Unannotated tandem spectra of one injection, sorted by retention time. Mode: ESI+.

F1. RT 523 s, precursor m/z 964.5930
m/z | Height
964.582 | 100
948.567 | 7
947.552 | 13
904.546 | 2
903.554 | 2
818.424 | 1
799.429 | 2
757.413 | 1
441.278 | 1
353.230 | 1
353.205 | 1
311.202 | 1
309.197 | 1
309.183 | 1
269.155 | 2
265.163 | 1
225.129 | 2
221.142 | 1
219.124 | 2
177.119 | 6
177.108 | 1
175.103 | 3
133.097 | 2
133.086 | 4
121.063 | 1
105.078 | 1
89.062 | 1
87.041 | 1

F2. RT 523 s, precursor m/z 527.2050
m/z | Height
505.237 | 22
504.751 | 30
504.258 | 37
504.241 | 100
496.769 | 24
487.194 | 17
482.358 | 24
482.231 | 22
460.224 | 47
413.703 | 16
401.089 | 16
396.301 | 16
394.191 | 36
392.249 | 20
361.229 | 16
357.272 | 18
331.198 | 35
307.162 | 35
304.121 | 25
260.204 | 16
226.065 | 21
224.049 | 15
197.090 | 24
188.147 | 19
179.154 | 19
177.086 | 16
138.064 | 30
123.090 | 21

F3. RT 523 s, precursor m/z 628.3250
m/z | Height
628.341 | 100

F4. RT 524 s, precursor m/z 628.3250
m/z | Height
628.341 | 100

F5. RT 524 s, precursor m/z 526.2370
m/z | Height
526.240 | 64
504.259 | 23
491.116 | 16
485.249 | 17
466.437 | 23
452.193 | 17
429.187 | 17
404.148 | 18
368.235 | 25
257.147 | 14
256.065 | 15
183.179 | 16
177.117 | 33
165.094 | 28
155.105 | 21
147.114 | 15
141.024 | 16
133.086 | 45
131.072 | 33
124.077 | 21
121.065 | 65
119.086 | 15
105.071 | 100
102.071 | 15
102.066 | 19
101.063 | 14
89.066 | 35
89.058 | 50

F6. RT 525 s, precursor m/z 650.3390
m/z | Height
650.421 | 1
650.355 | 100
650.280 | 1

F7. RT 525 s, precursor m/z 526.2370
m/z | Height
526.235 | 81
509.207 | 17
491.291 | 34
486.337 | 15
464.246 | 15
440.147 | 20
362.314 | 30
307.171 | 16
299.161 | 27
281.270 | 17
276.070 | 15
217.134 | 17
206.129 | 21
177.135 | 27
177.111 | 28
169.074 | 21
149.064 | 15
147.077 | 32
133.084 | 77
131.093 | 35
124.078 | 35
121.069 | 43
121.064 | 28
105.073 | 84
105.066 | 100
89.063 | 33
89.057 | 57
80.056 | 18

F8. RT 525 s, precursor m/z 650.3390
m/z | Height
650.417 | 1
650.354 | 100

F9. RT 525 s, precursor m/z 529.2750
m/z | Height
513.383 | 15
464.410 | 13
448.262 | 19
321.168 | 13
317.133 | 14
305.168 | 15
289.154 | 19
269.151 | 14
235.172 | 26
225.125 | 14
177.122 | 26
177.113 | 15
144.079 | 59
133.088 | 21
131.080 | 16
131.072 | 18
121.064 | 57
105.081 | 18
105.068 | 100
89.061 | 20
77.042 | 13

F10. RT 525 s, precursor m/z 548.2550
m/z | Height
544.226 | 42
506.251 | 19
504.286 | 37
503.309 | 19
502.280 | 49
502.221 | 28
467.147 | 27
467.063 | 36
463.068 | 23
410.252 | 28
406.306 | 21
348.162 | 23
343.123 | 26
323.107 | 32
271.135 | 20
246.170 | 53
223.125 | 22
207.070 | 28
205.131 | 28
147.078 | 25
134.096 | 36
133.092 | 64
133.086 | 38
122.074 | 23
105.077 | 59
105.070 | 46
89.062 | 100
87.044 | 21

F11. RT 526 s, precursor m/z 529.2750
m/z | Height
529.277 | 64
512.355 | 10
493.258 | 13
483.282 | 12
469.259 | 15
449.210 | 10
430.288 | 30
426.145 | 10
409.676 | 13
407.211 | 14
400.320 | 12
398.380 | 14
349.165 | 11
344.142 | 13
317.165 | 14
294.240 | 14
289.150 | 12
243.187 | 11
239.103 | 12
236.162 | 15
184.115 | 15
147.076 | 11
131.076 | 16
121.067 | 23
121.059 | 23
106.071 | 11
105.071 | 100
89.056 | 11

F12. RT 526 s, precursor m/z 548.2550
m/z | Height
541.307 | 14
487.241 | 18
379.213 | 20
337.136 | 16
301.175 | 20
275.158 | 25
274.245 | 14
269.151 | 18
251.137 | 18
251.086 | 14
217.153 | 15
209.062 | 21
190.115 | 13
185.052 | 14
177.121 | 13
162.050 | 16
149.101 | 48
134.089 | 17
133.092 | 43
133.085 | 50
124.081 | 32
121.072 | 52
121.061 | 24
105.071 | 100
89.058 | 27
80.946 | 14
80.060 | 14
69.074 | 18

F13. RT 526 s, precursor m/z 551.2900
m/z | Height
535.363 | 9
529.278 | 9
516.393 | 11
453.297 | 9
437.228 | 10
433.230 | 10
382.197 | 9
351.151 | 12
276.095 | 9
256.141 | 10
226.116 | 8
212.114 | 17
209.113 | 11
195.121 | 8
166.092 | 27
165.091 | 8
147.085 | 9
147.079 | 12
144.076 | 24
134.103 | 11
133.094 | 15
133.086 | 25
121.069 | 12
121.061 | 9
119.055 | 14
105.070 | 100
103.057 | 12
89.063 | 17

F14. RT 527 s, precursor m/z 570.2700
m/z | Height
552.336 | 40
551.367 | 73
541.819 | 39
511.270 | 37
501.739 | 40
488.248 | 39
471.111 | 46
362.324 | 38
344.128 | 63
343.150 | 58
307.114 | 43
294.178 | 50
259.140 | 42
245.150 | 69
235.116 | 42
210.084 | 45
203.142 | 36
181.088 | 100
177.114 | 51
147.084 | 57
135.004 | 38
133.083 | 51
124.079 | 38
121.070 | 61
121.065 | 63
105.077 | 70
105.071 | 71
89.062 | 96

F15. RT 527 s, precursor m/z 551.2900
m/z | Height
551.293 | 70
515.454 | 33
470.907 | 12
453.297 | 10
407.269 | 13
392.263 | 12
365.209 | 15
305.168 | 13
253.144 | 10
232.136 | 12
225.121 | 20
209.121 | 10
195.144 | 13
191.111 | 20
177.120 | 20
177.105 | 13
173.102 | 10
147.085 | 12
147.077 | 14
144.077 | 10
133.097 | 11
133.086 | 16
131.083 | 10
122.059 | 13
121.070 | 38
117.096 | 13
105.071 | 100
89.058 | 23

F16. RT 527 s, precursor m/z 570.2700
m/z | Height
570.263 | 61
547.259 | 20
530.344 | 17
516.357 | 52
477.867 | 17
469.198 | 18
457.219 | 17
449.188 | 20
426.295 | 39
405.992 | 17
399.189 | 16
311.177 | 30
298.190 | 40
253.155 | 16
240.244 | 25
238.159 | 18
225.135 | 17
171.105 | 17
165.101 | 20
133.093 | 100
133.083 | 19
122.064 | 22
121.071 | 15
121.062 | 43
121.050 | 19
105.075 | 31
105.071 | 67
89.062 | 55

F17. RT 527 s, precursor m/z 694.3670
m/z | Height
653.406 | 76
635.256 | 38
622.373 | 40
608.826 | 39
555.726 | 68
533.958 | 36
413.124 | 50
396.233 | 36
375.078 | 100
343.137 | 74
233.133 | 39
163.086 | 62

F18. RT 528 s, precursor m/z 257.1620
m/z | Height
243.114 | 14
239.166 | 13
239.143 | 13
216.092 | 10
194.100 | 10
183.119 | 14
181.080 | 13
176.106 | 100
173.140 | 17
173.064 | 28
173.058 | 12
145.064 | 13
143.087 | 17
142.082 | 16
133.101 | 21
131.086 | 13
116.068 | 11
109.103 | 36
105.072 | 13
105.037 | 43
105.031 | 56
95.089 | 47
93.070 | 16
77.039 | 13
77.014 | 11
77.006 | 24
69.069 | 12
67.054 | 19

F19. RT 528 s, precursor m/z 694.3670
m/z | Height
687.055 | 57
665.673 | 39
619.251 | 39
614.285 | 57
613.441 | 94
563.387 | 49
551.258 | 46
548.242 | 39
546.305 | 71
523.033 | 39
520.862 | 39
515.844 | 38
503.286 | 62
482.253 | 42
453.246 | 42
437.695 | 42
405.245 | 42
346.172 | 83
335.178 | 53
265.106 | 53
210.156 | 50
207.073 | 100
207.063 | 73
177.117 | 52
135.087 | 87
133.086 | 84
131.073 | 41
89.059 | 56

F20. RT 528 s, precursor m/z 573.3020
m/z | Height
573.303 | 100
524.263 | 18
476.293 | 15
469.002 | 19
438.186 | 13
407.209 | 13
406.187 | 13
388.294 | 31
377.158 | 14
365.199 | 13
362.273 | 15
323.215 | 14
322.272 | 18
313.180 | 14
269.163 | 18
251.147 | 27
223.124 | 19
207.129 | 14
188.106 | 13
166.096 | 42
147.084 | 36
133.088 | 37
131.087 | 26
121.066 | 38
105.075 | 33
103.050 | 17
93.072 | 13
89.061 | 20

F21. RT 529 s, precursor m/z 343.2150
m/z | Height
322.083 | 73
303.178 | 100
303.164 | 95
302.113 | 37
301.274 | 43
294.211 | 58
282.325 | 66
273.127 | 44
263.165 | 64
262.266 | 56
255.181 | 76
242.117 | 39
233.147 | 46
228.180 | 77
205.129 | 47
203.141 | 43
179.110 | 37
175.150 | 39
163.122 | 41
162.133 | 83
145.043 | 53
142.078 | 39
137.084 | 47
137.065 | 41
135.085 | 71
133.093 | 39
131.085 | 84
73.030 | 40

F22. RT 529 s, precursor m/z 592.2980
m/z | Height
570.282 | 27
546.297 | 37
440.184 | 32
432.155 | 28
423.262 | 28
394.052 | 25
349.184 | 42
348.322 | 71
340.110 | 55
293.142 | 24
269.155 | 88
255.160 | 26
207.136 | 49
205.153 | 30
191.109 | 33
191.101 | 23
179.115 | 27
177.112 | 30
165.088 | 54
155.104 | 44
133.085 | 83
122.071 | 25
121.069 | 38
117.097 | 26
105.069 | 100
102.070 | 41
89.064 | 61
89.056 | 28

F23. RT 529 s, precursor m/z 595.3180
m/z | Height
577.339 | 27
520.276 | 24
511.277 | 24
503.155 | 20
471.960 | 20
458.740 | 21
321.133 | 20
305.173 | 26
300.170 | 20
261.131 | 19
256.183 | 19
242.283 | 20
241.085 | 43
226.123 | 21
217.114 | 20
215.140 | 22
209.114 | 25
180.150 | 36
166.089 | 22
149.102 | 22
147.080 | 28
144.077 | 25
133.095 | 40
133.085 | 38
121.067 | 56
105.074 | 100
89.060 | 63
67.020 | 34

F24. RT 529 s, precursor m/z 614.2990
m/z | Height
592.796 | 30
592.294 | 100
579.297 | 21
576.344 | 22
574.064 | 20
571.332 | 22
569.372 | 28
567.315 | 24
566.663 | 53
533.331 | 23
516.204 | 27
514.177 | 24
492.027 | 31
486.222 | 51
481.362 | 28
424.195 | 21
390.991 | 36
384.048 | 22
343.142 | 31
317.178 | 22
307.283 | 24
295.103 | 28
267.088 | 24
242.105 | 24
155.099 | 32
133.084 | 43
124.085 | 41
105.073 | 38

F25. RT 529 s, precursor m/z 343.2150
m/z | Height
303.175 | 71
302.077 | 65
299.255 | 43
286.146 | 73
278.092 | 57
274.075 | 39
266.134 | 71
256.029 | 39
244.101 | 55
243.162 | 78
239.185 | 100
237.165 | 49
227.133 | 43
219.096 | 78
210.104 | 47
203.087 | 55
197.113 | 39
173.127 | 39
171.049 | 39
169.101 | 41
168.040 | 49
167.089 | 43
163.143 | 39
157.095 | 43
149.040 | 39
147.061 | 41
132.081 | 47
128.024 | 47

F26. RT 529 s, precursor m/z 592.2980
m/z | Height
573.387 | 21
510.944 | 32
486.021 | 19
453.484 | 23
431.164 | 21
419.203 | 25
413.191 | 33
381.202 | 21
360.228 | 20
345.127 | 38
343.135 | 22
263.156 | 25
252.199 | 21
237.159 | 33
223.103 | 22
220.107 | 20
190.112 | 27
177.101 | 25
175.099 | 21
133.086 | 100
131.068 | 35
121.069 | 93
121.059 | 33
114.094 | 21
105.069 | 38
89.062 | 42
89.056 | 23
73.065 | 19

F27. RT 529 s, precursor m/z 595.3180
m/z | Height
595.309 | 96
578.317 | 39
565.394 | 27
516.394 | 31
497.285 | 27
404.001 | 25
319.156 | 26
315.217 | 39
287.114 | 31
269.155 | 25
267.153 | 27
257.093 | 43
226.126 | 39
221.138 | 26
193.119 | 32
177.118 | 40
166.095 | 68
151.013 | 26
147.079 | 47
144.078 | 91
133.086 | 75
121.074 | 32
121.066 | 54
119.085 | 26
105.077 | 26
105.071 | 100
104.065 | 80
55.053 | 43

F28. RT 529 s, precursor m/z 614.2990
m/z | Height
579.014 | 19
568.273 | 19
554.307 | 20
551.356 | 21
534.149 | 18
525.290 | 27
515.017 | 25
511.588 | 28
507.404 | 17
457.313 | 18
437.725 | 18
406.112 | 22
382.145 | 18
335.296 | 19
307.142 | 22
295.089 | 18
271.207 | 24
186.056 | 24
177.118 | 22
177.112 | 53
155.101 | 28
147.084 | 18
135.086 | 39
133.088 | 100
126.081 | 26
121.071 | 38
105.071 | 78
89.061 | 56

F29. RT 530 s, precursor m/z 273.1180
m/z | Height
223.110 | 6
214.132 | 9
213.128 | 18
197.142 | 5
197.132 | 4
196.127 | 8
196.116 | 4
195.118 | 100
186.137 | 4
185.135 | 22
181.099 | 3
180.093 | 15
179.099 | 3
171.113 | 3
171.083 | 14
169.102 | 19
167.091 | 4
165.083 | 3
165.069 | 18
157.102 | 5
156.097 | 3
155.084 | 8
153.078 | 6
143.097 | 3
143.086 | 14
141.070 | 3
133.067 | 3
129.073 | 3

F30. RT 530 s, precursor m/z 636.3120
m/z | Height
618.342 | 16
614.815 | 24
614.796 | 66
614.344 | 42
614.305 | 100
608.377 | 16
606.835 | 16
583.768 | 17
579.334 | 19
562.271 | 15
487.740 | 33
461.132 | 16
453.153 | 16
444.292 | 14
377.161 | 15
357.162 | 42
351.199 | 16
327.163 | 14
313.281 | 21
259.130 | 24
257.197 | 14
227.076 | 14
223.157 | 14
181.120 | 14
152.117 | 23
149.061 | 15
113.060 | 14
89.065 | 17

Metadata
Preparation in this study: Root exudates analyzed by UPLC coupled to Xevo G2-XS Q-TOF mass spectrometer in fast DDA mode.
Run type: pooled QC
Data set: CoverCrop RootExudates LCMS/MS DDA
Tags: cover crops
Accession: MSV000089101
